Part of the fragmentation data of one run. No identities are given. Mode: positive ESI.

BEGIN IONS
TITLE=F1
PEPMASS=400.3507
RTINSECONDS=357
154.097 61
240.239 68
283.261 58
287.141 61
296.293 87
311.920 66
320.134 95
341.936 68
357.141 100
398.299 63
END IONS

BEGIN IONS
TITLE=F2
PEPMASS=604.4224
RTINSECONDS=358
141.112 25
217.162 23
273.166 24
332.194 24
345.253 24
540.846 29
561.357 100
562.362 51
594.340 24
602.262 26
END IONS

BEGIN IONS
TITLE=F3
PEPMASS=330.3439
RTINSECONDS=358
105.031 15
149.060 41
155.145 10
169.190 11
249.180 10
253.207 10
294.312 16
312.324 100
313.327 41
328.323 14
END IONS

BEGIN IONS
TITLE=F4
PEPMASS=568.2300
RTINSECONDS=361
105.032 24
149.059 100
150.063 13
193.085 49
254.221 18
339.968 12
341.100 68
342.104 19
520.317 12
524.711 11
END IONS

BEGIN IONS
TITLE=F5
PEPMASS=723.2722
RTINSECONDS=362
205.803 5
308.380 5
380.145 5
381.109 100
382.111 24
383.107 16
427.109 4
548.245 5
720.333 5
721.465 11
END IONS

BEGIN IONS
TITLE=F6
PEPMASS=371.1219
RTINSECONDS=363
105.032 99
106.035 14
125.093 9
163.074 100
181.015 10
283.265 17
309.089 11
310.307 55
354.332 13
369.150 19
END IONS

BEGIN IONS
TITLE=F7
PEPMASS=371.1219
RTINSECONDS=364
105.033 74
163.075 100
181.011 11
268.265 14
283.261 15
295.042 12
309.097 21
310.311 17
353.261 10
369.141 11
END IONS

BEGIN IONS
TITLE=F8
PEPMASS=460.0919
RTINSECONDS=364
105.034 12
107.047 9
135.078 19
163.076 34
167.987 10
191.107 100
192.110 14
298.002 10
309.208 20
414.075 22
END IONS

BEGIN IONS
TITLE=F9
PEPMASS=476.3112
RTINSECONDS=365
135.079 32
163.075 9
173.096 8
191.106 100
192.110 23
309.206 32
310.208 8
323.165 21
457.278 9
459.284 5
END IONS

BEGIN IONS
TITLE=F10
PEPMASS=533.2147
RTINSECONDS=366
105.033 10
163.074 12
301.041 5
362.127 100
363.127 12
381.101 7
399.110 11
503.138 15
504.138 10
521.148 7
END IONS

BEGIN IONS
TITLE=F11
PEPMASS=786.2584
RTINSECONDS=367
105.034 30
163.072 35
178.999 21
197.012 13
215.023 18
365.143 11
444.096 100
445.096 27
462.104 72
463.111 33
END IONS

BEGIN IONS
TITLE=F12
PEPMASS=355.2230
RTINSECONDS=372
107.071 100
134.044 8
151.147 9
177.090 13
187.027 15
231.077 11
332.668 10
353.173 10
353.204 12
355.223 9
END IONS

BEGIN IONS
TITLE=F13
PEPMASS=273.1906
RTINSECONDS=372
130.070 33
157.102 33
183.112 29
193.096 32
197.131 48
210.104 35
225.127 39
255.173 100
256.177 42
271.191 34
END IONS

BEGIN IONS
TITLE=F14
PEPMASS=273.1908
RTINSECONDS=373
156.093 26
158.967 19
182.107 33
197.132 48
198.139 25
210.101 19
225.126 83
255.174 100
256.178 21
271.191 18
END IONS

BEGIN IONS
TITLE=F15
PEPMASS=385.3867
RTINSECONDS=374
107.086 4
149.042 5
162.009 6
220.030 4
259.161 4
324.326 100
325.329 17
326.331 7
365.326 5
383.280 7
END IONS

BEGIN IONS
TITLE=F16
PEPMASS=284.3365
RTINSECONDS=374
103.074 54
117.093 54
121.101 81
123.124 59
155.085 57
167.138 54
242.290 54
262.117 65
268.260 100
END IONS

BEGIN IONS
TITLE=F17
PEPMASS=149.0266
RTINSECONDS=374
121.029 14
123.968 6
129.963 6
130.006 5
149.023 100
END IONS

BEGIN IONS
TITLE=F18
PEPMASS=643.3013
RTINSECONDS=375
117.093 14
135.105 9
157.121 16
158.125 16
188.008 9
332.933 9
365.135 100
366.141 41
368.235 13
601.330 9
END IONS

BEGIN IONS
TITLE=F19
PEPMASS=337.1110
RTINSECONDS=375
109.098 51
110.976 49
121.101 60
151.093 100
185.187 51
196.120 53
221.120 49
257.260 53
289.291 49
335.121 56
END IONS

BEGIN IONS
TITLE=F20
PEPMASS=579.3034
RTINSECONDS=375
124.079 6
133.084 6
134.095 6
149.026 6
301.140 100
302.140 12
319.181 5
346.217 8
396.655 6
475.525 6
END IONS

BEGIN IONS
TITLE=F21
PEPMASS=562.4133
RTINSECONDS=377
283.221 100
284.221 67
302.919 43
333.126 43
371.163 43
371.242 50
410.321 43
457.907 44
544.346 57
558.891 44
END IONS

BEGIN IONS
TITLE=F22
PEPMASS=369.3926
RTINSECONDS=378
110.068 24
226.231 31
242.946 25
268.119 26
285.013 25
324.326 100
325.323 25
334.255 25
367.106 32
367.145 28
END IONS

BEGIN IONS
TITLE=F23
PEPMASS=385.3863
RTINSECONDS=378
167.053 11
190.999 16
207.032 10
223.063 21
225.041 23
227.020 18
324.326 100
325.329 33
383.200 33
383.273 13
END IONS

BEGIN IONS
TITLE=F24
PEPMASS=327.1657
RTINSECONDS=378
135.047 13
153.091 9
161.096 100
161.130 10
162.097 9
267.269 9
285.277 39
286.284 16
303.289 11
325.332 9
END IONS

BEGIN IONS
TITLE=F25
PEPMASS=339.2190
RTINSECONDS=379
105.031 10
143.084 9
186.005 8
191.060 8
203.111 8
231.091 9
277.255 9
300.278 9
337.103 100
337.193 10
END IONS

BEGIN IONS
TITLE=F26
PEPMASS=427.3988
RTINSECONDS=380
172.120 2
324.326 100
325.328 18
326.330 3
425.339 2
END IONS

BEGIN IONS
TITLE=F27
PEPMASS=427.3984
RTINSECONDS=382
139.109 4
146.093 5
248.086 5
257.243 5
275.262 5
324.325 100
324.678 4
325.330 22
326.334 5
401.811 5
END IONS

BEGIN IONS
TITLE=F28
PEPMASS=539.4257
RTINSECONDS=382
115.111 23
116.114 13
117.090 16
173.153 100
174.157 18
175.130 20
231.195 50
232.192 11
251.188 14
289.241 18
END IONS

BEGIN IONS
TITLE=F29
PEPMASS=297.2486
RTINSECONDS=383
135.117 16
153.126 26
161.095 100
162.099 18
169.157 40
183.136 94
251.238 79
257.246 40
258.249 32
279.231 22
END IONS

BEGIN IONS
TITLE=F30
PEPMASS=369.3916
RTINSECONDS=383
95.087 17
141.053 16
205.196 16
215.148 15
227.133 16
282.280 16
324.325 100
325.330 42
327.199 24
356.116 16
END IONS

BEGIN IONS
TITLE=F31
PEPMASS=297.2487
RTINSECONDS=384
135.044 20
153.126 50
161.095 100
162.097 20
183.137 22
251.234 24
257.245 49
261.218 21
279.231 61
280.235 22
END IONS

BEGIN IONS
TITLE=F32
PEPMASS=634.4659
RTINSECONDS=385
102.066 21
142.056 21
247.197 24
331.223 39
335.255 26
339.161 52
357.231 28
437.227 22
617.424 100
618.425 64
END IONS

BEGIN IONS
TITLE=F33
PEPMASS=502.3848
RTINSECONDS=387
133.086 21
253.146 10
291.226 13
359.206 59
360.205 13
407.333 31
424.359 12
485.346 100
486.352 23
487.353 11
END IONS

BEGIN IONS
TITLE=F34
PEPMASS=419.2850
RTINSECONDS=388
111.082 30
115.112 30
155.046 29
163.077 100
165.093 27
259.046 30
294.150 26
339.160 26
366.185 29
417.228 29
END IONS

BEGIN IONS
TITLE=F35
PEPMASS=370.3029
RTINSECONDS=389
133.088 15
163.079 15
165.094 31
227.127 100
324.325 53
325.328 25
331.701 15
348.908 17
353.199 23
353.330 17
END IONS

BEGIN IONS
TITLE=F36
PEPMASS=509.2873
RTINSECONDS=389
101.064 10
232.124 9
287.218 11
424.359 13
425.353 9
429.316 100
430.316 43
485.816 10
507.217 15
507.328 49
END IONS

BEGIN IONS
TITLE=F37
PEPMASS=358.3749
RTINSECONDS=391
105.033 20
163.075 63
293.073 7
322.344 10
338.346 8
340.358 100
341.362 16
342.362 15
356.255 14
356.382 7
END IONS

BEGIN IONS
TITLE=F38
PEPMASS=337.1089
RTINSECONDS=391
133.087 65
143.088 100
151.092 77
151.991 92
203.176 77
230.896 88
308.136 81
313.094 77
319.286 69
335.193 73
END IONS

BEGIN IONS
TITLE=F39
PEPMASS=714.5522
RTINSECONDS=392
157.122 100
173.155 24
175.134 38
214.153 27
215.164 63
233.175 51
273.206 45
365.133 25
697.505 36
698.534 27
END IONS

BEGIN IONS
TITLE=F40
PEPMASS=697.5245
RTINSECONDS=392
157.121 100
158.122 14
175.134 19
215.165 37
233.170 10
279.850 12
283.263 15
301.144 11
331.238 14
441.841 14
END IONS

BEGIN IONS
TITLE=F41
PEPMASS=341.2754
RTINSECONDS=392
105.032 24
133.065 21
163.074 100
296.346 19
300.295 17
303.234 16
339.103 26
END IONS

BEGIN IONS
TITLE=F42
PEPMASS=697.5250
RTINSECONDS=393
115.073 11
117.090 20
157.121 100
158.127 21
173.119 11
215.164 68
216.171 16
233.177 12
273.203 13
331.251 13
END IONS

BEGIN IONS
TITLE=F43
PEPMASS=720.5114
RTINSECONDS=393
177.113 11
283.260 9
331.214 9
381.114 9
387.234 11
677.446 100
678.447 29
700.517 9
716.541 24
718.541 8
END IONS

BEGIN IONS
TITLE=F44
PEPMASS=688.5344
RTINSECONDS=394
133.085 43
177.110 62
221.138 92
257.245 44
283.259 54
309.193 29
627.464 31
671.495 100
672.506 68
673.499 53
END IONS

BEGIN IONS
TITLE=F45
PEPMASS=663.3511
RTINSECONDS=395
133.085 25
142.939 34
199.124 24
283.114 23
283.262 29
287.150 29
309.128 29
543.382 100
544.395 48
660.500 36
END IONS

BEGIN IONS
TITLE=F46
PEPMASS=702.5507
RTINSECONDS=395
157.120 61
158.123 45
177.114 43
215.164 48
233.170 43
283.259 53
605.423 79
606.437 49
685.505 100
686.514 47
END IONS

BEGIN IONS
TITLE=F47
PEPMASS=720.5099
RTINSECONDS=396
117.090 10
157.122 16
177.112 10
276.216 10
389.247 19
677.443 100
678.445 43
679.436 15
716.544 17
717.539 15
END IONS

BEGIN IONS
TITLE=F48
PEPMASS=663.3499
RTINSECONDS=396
177.112 51
221.137 64
239.083 60
283.259 81
543.389 100
544.387 59
545.406 51
583.433 58
625.610 47
660.509 79
END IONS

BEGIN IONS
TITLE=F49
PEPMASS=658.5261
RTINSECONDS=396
133.087 79
199.128 49
219.132 32
233.070 40
283.261 70
329.218 31
561.393 77
562.394 54
641.483 100
642.486 53
END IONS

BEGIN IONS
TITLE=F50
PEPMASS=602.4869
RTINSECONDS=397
133.085 7
173.150 6
177.111 6
221.139 7
257.246 9
301.269 6
415.253 7
583.440 42
584.441 17
600.467 100
END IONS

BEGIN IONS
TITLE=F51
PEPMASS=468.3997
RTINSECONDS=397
133.086 27
177.111 25
195.129 6
221.138 9
257.246 13
283.172 29
301.274 11
362.221 9
451.361 100
452.366 26
END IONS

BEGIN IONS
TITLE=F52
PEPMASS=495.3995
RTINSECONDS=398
133.085 100
177.110 63
257.246 87
301.270 79
327.202 84
407.334 58
483.849 85
486.329 84
492.359 62
493.354 53
END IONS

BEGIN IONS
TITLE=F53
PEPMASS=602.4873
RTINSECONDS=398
115.111 12
173.151 22
174.157 21
175.139 11
213.227 14
347.279 10
354.216 10
415.256 11
583.439 73
600.468 100
END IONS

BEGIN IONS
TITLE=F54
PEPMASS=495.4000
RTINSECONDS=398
133.086 100
169.194 15
177.112 71
221.135 13
257.249 43
301.271 17
327.200 51
328.200 13
451.361 16
486.325 14
END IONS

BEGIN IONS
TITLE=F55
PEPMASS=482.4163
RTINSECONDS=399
102.072 9
111.115 10
113.132 10
129.053 10
177.114 29
283.174 48
315.284 13
465.376 100
466.381 39
467.402 17
END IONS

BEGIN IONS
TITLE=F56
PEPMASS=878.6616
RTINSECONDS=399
113.060 58
155.095 49
167.115 58
199.130 51
315.280 51
429.316 56
755.423 49
781.530 100
861.331 53
862.615 74
END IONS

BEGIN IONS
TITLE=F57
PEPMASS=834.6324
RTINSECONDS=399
124.081 44
127.147 47
183.120 44
265.163 44
283.261 65
719.495 82
737.498 100
738.506 60
817.582 84
818.586 47
END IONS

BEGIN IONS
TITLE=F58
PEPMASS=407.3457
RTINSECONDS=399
133.086 100
169.195 21
177.112 58
195.122 19
213.220 27
221.139 17
239.149 65
257.247 48
301.275 16
363.310 39
END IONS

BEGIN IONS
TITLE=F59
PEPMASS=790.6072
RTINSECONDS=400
111.042 33
133.081 42
147.116 32
315.287 36
417.187 32
591.362 51
693.462 100
771.557 32
773.562 94
775.565 82
END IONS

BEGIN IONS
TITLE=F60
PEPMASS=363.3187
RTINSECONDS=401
89.058 6
133.086 48
151.095 18
164.079 11
169.199 15
177.111 12
195.121 100
196.127 9
257.252 6
361.342 5
END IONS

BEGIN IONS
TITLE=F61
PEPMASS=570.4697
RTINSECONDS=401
133.087 17
177.111 27
265.163 22
297.240 89
298.242 28
371.228 33
372.234 19
553.431 100
554.430 39
555.433 15
END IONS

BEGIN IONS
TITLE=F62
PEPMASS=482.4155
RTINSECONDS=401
133.088 15
146.113 11
177.111 13
283.175 56
284.178 18
285.181 22
377.323 15
465.378 100
466.383 33
467.381 13
END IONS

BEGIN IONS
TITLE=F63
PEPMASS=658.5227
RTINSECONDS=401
177.110 48
214.178 35
257.818 38
269.187 38
283.263 56
315.285 36
459.273 62
505.391 33
641.483 95
642.493 100
END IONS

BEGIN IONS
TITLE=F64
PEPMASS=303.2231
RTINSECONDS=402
107.965 7
111.119 17
145.086 100
146.087 21
147.092 8
199.168 8
201.145 19
229.141 7
287.257 7
303.225 7
END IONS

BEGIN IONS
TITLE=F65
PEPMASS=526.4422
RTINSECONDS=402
115.109 13
133.085 25
173.155 19
177.109 14
183.208 10
221.137 10
327.203 34
328.207 13
509.405 100
510.406 19
END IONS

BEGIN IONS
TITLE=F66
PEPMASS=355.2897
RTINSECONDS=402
136.918 23
141.105 25
146.060 22
172.984 19
220.213 23
353.175 20
353.263 100
END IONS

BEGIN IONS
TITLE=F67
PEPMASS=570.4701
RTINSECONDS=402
133.085 19
177.111 9
269.293 10
283.174 11
371.226 42
372.233 17
393.285 10
509.405 10
553.426 100
554.436 31
END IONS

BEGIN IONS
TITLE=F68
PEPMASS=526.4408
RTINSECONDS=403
133.084 21
177.111 20
183.214 21
221.135 10
239.147 12
327.200 55
328.204 11
509.404 100
510.407 25
511.407 16
END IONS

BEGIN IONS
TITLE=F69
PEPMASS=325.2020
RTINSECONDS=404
95.087 2
147.114 2
197.221 2
265.250 2
269.137 4
285.277 10
286.286 3
291.133 2
303.287 3
325.197 100
END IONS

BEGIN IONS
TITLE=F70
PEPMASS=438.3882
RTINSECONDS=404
133.085 20
151.103 11
177.113 26
183.212 11
209.116 11
239.147 86
240.152 16
271.264 16
421.352 100
422.358 23
END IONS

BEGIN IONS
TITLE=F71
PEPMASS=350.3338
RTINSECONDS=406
107.069 5
133.086 20
151.096 100
183.212 8
238.222 5
259.241 5
263.155 5
332.176 4
333.301 20
334.304 14
END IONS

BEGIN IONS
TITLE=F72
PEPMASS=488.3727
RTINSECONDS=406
233.171 84
253.176 84
305.114 100
307.034 100
358.226 92
427.188 88
430.226 92
459.777 84
485.120 96
485.842 84
END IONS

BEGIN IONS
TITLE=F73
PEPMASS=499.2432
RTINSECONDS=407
105.032 40
177.090 100
178.094 31
311.295 7
377.195 18
378.201 7
415.185 7
433.196 7
456.207 12
497.349 7
END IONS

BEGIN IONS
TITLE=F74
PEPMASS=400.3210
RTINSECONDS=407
111.008 26
129.019 54
139.002 20
157.013 33
185.080 96
213.075 30
217.035 31
259.154 100
260.157 12
273.094 15
END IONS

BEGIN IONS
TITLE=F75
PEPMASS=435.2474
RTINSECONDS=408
133.086 20
134.090 9
177.113 13
239.149 67
240.147 8
315.289 8
355.280 55
356.288 23
421.350 100
433.291 8
END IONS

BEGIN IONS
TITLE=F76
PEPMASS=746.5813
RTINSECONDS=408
133.086 91
173.151 37
177.107 32
186.121 27
222.189 28
249.204 35
398.245 31
729.539 100
730.518 42
733.482 28
END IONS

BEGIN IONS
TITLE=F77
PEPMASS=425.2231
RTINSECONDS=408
97.047 39
133.084 39
141.114 59
173.133 39
189.163 41
238.870 37
331.151 39
365.195 100
385.187 81
423.364 39
END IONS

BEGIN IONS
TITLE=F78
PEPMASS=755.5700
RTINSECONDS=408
157.122 100
215.164 54
233.174 19
273.207 26
331.246 13
355.282 28
367.263 14
751.508 21
752.521 15
753.535 16
END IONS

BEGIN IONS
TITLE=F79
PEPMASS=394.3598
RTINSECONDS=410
89.061 8
108.085 8
133.086 23
151.096 11
177.115 15
195.121 83
196.125 11
353.167 18
377.324 100
378.325 31
END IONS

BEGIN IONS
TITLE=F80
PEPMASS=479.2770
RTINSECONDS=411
97.104 11
135.121 11
139.116 10
270.226 11
283.174 100
284.180 12
399.307 93
400.311 37
465.376 89
466.383 12
END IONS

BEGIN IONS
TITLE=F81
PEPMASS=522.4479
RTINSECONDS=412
117.092 10
133.084 22
145.123 100
217.180 19
265.168 9
289.236 21
309.191 9
327.199 36
505.418 11
509.405 55
END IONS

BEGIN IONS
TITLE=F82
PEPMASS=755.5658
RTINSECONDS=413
115.076 8
117.089 11
157.121 100
158.124 13
175.132 15
215.164 35
233.173 15
273.206 18
331.248 12
754.047 11
END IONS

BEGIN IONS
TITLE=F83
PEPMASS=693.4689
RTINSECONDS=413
124.081 65
133.086 100
168.116 26
177.113 75
187.099 27
199.124 35
221.139 63
243.149 44
256.164 28
575.392 28
END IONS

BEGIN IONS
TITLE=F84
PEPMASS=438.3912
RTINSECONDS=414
133.086 28
177.113 12
183.209 9
221.136 5
239.148 99
240.150 12
271.259 5
315.285 9
421.352 100
422.354 22
END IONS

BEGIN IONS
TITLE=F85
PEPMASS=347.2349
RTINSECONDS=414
115.110 17
119.086 28
151.096 42
191.052 16
223.126 12
289.126 12
307.142 16
307.267 13
315.105 13
333.298 100
END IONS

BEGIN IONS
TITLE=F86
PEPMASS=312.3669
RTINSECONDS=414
105.033 89
111.118 45
149.057 100
205.096 34
209.168 34
218.929 33
266.909 33
268.070 36
288.699 33
303.186 33
END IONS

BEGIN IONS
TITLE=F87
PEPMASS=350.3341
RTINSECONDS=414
114.854 8
120.087 13
133.089 18
151.096 100
183.208 8
318.712 8
333.297 27
347.723 26
348.231 11
348.730 12
END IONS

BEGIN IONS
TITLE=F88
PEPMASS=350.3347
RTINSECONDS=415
119.084 13
127.148 12
133.087 17
141.164 6
151.096 100
152.100 10
183.212 9
333.299 39
334.302 11
347.736 11
END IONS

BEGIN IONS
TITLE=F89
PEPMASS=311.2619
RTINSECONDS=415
137.125 60
176.150 57
180.111 60
224.911 63
232.988 83
245.226 60
279.235 60
291.235 63
293.209 54
309.125 100
END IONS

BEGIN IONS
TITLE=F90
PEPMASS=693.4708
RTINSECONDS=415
124.080 46
133.086 100
168.107 49
177.110 97
243.151 52
295.700 29
309.191 54
398.235 29
520.683 29
549.619 37
END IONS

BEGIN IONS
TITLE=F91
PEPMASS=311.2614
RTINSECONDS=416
191.140 88
241.217 96
259.081 96
269.292 100
275.170 92
291.153 80
309.133 64
END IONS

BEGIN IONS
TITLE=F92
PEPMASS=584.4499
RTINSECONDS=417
115.111 52
133.087 33
151.068 22
167.112 24
173.153 100
177.116 36
221.134 22
231.194 47
289.236 37
419.342 29
END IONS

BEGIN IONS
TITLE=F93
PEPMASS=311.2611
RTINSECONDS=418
91.057 65
111.079 62
135.040 59
227.234 62
229.213 62
275.272 71
285.170 100
293.165 68
303.177 71
309.173 65
END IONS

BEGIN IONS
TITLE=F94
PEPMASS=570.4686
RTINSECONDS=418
133.084 10
177.111 16
265.168 13
271.261 10
315.287 11
371.231 10
487.360 26
488.362 13
553.427 100
554.432 29
END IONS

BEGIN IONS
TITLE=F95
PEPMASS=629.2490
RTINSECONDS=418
124.082 54
172.104 42
177.111 100
190.120 49
199.126 62
221.140 62
261.110 42
265.161 49
277.090 49
303.186 43
END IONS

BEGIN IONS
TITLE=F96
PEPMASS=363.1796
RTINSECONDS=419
105.032 13
113.132 9
163.072 15
164.079 9
215.028 8
251.045 100
252.049 15
280.282 8
294.232 9
324.159 8
END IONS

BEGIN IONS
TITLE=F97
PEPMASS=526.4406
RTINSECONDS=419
133.087 14
177.112 11
221.137 9
265.165 11
271.262 8
315.286 16
327.203 35
509.403 100
510.406 32
511.412 7
END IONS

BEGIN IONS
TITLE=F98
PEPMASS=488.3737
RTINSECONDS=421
151.100 71
178.068 76
200.085 65
245.129 82
260.148 100
291.126 62
339.226 68
355.222 100
396.794 62
454.336 62
END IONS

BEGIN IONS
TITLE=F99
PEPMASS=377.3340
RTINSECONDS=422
127.149 18
133.085 59
134.090 10
151.096 21
152.097 8
177.112 38
195.122 100
255.228 8
256.233 12
271.263 17
END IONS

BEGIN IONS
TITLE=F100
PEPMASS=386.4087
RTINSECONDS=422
152.052 5
189.089 6
261.114 6
324.331 6
324.363 9
339.378 6
356.157 6
368.388 100
369.391 38
370.394 8
END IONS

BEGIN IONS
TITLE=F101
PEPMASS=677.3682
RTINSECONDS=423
98.974 29
124.079 43
166.089 29
177.111 23
243.159 18
337.103 52
386.403 37
557.400 27
558.400 20
675.464 100
END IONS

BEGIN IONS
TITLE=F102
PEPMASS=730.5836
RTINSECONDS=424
102.068 49
115.112 34
133.087 45
173.152 100
175.131 62
177.113 35
221.134 66
276.160 39
311.294 41
386.400 51
END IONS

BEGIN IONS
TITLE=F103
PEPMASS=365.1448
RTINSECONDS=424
133.082 83
214.000 87
253.159 83
267.231 96
301.057 96
347.317 74
350.402 100
351.270 83
END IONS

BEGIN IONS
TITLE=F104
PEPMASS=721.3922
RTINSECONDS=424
133.087 94
173.158 82
177.112 78
256.177 55
298.740 57
311.291 54
380.889 46
448.262 48
476.822 60
601.429 100
END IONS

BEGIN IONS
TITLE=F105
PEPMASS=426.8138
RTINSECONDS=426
157.122 48
158.127 31
206.141 24
215.163 45
264.185 39
293.703 23
415.815 32
416.826 27
418.292 100
418.789 62
END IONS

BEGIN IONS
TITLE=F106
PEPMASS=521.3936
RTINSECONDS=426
133.086 43
169.043 29
249.130 28
403.291 28
440.138 31
477.864 28
512.872 100
513.368 56
513.877 52
515.344 47
END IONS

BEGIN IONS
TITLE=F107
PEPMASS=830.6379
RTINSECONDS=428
99.081 17
157.122 100
158.125 20
173.154 17
215.164 77
273.207 43
274.207 21
331.247 20
793.519 20
813.593 23
END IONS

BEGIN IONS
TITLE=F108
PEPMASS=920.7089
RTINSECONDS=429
247.932 23
321.928 48
341.934 19
433.944 27
453.953 30
543.958 22
545.958 22
565.961 48
677.977 63
789.989 100
END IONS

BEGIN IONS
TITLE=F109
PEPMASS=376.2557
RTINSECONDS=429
115.005 35
173.048 34
173.150 61
214.157 46
219.016 100
232.134 69
260.043 38
289.132 50
337.211 52
347.173 40
END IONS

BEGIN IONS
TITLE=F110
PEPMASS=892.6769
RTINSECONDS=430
128.954 45
133.086 100
188.107 45
427.214 43
448.237 42
472.279 45
573.038 43
833.242 43
872.184 45
875.627 77
END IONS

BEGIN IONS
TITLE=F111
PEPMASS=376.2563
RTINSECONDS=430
112.989 66
154.076 48
173.152 56
174.094 52
203.113 89
231.089 57
249.101 100
307.140 49
347.172 51
356.073 44
END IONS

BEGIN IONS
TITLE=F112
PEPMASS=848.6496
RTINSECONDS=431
265.160 100
324.968 42
330.713 44
405.987 42
460.941 42
789.439 44
832.593 52
843.506 47
845.835 44
846.351 44
END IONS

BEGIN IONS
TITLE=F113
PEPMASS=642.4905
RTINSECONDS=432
102.069 48
115.111 34
133.085 47
173.154 100
177.109 61
231.192 52
243.151 32
256.161 32
341.995 30
353.267 40
END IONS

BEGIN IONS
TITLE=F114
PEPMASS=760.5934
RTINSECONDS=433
124.080 31
133.084 100
155.099 25
168.107 35
177.111 45
221.137 46
265.164 31
309.192 25
743.549 53
744.558 28
END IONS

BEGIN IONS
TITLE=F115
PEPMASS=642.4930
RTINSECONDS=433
102.069 29
115.113 38
131.070 33
133.086 100
146.094 55
155.098 35
173.151 29
177.111 93
199.126 38
221.141 44
END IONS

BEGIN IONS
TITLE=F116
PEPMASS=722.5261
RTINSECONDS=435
102.066 20
124.081 44
133.085 100
146.094 47
155.098 40
168.105 31
177.111 83
199.124 26
221.138 48
243.152 24
END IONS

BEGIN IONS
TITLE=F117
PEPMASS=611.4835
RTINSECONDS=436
102.067 22
124.080 56
133.085 100
146.094 49
155.099 23
168.107 26
177.111 89
190.120 21
221.138 47
243.151 25
END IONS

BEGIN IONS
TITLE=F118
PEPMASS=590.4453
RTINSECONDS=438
102.068 28
124.080 48
133.085 100
146.094 43
155.098 43
168.107 28
177.111 69
199.125 24
221.138 32
243.149 15
END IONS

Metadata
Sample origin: Homo sapiens
Instrument: maXis
This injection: material: skin swab
Dataset: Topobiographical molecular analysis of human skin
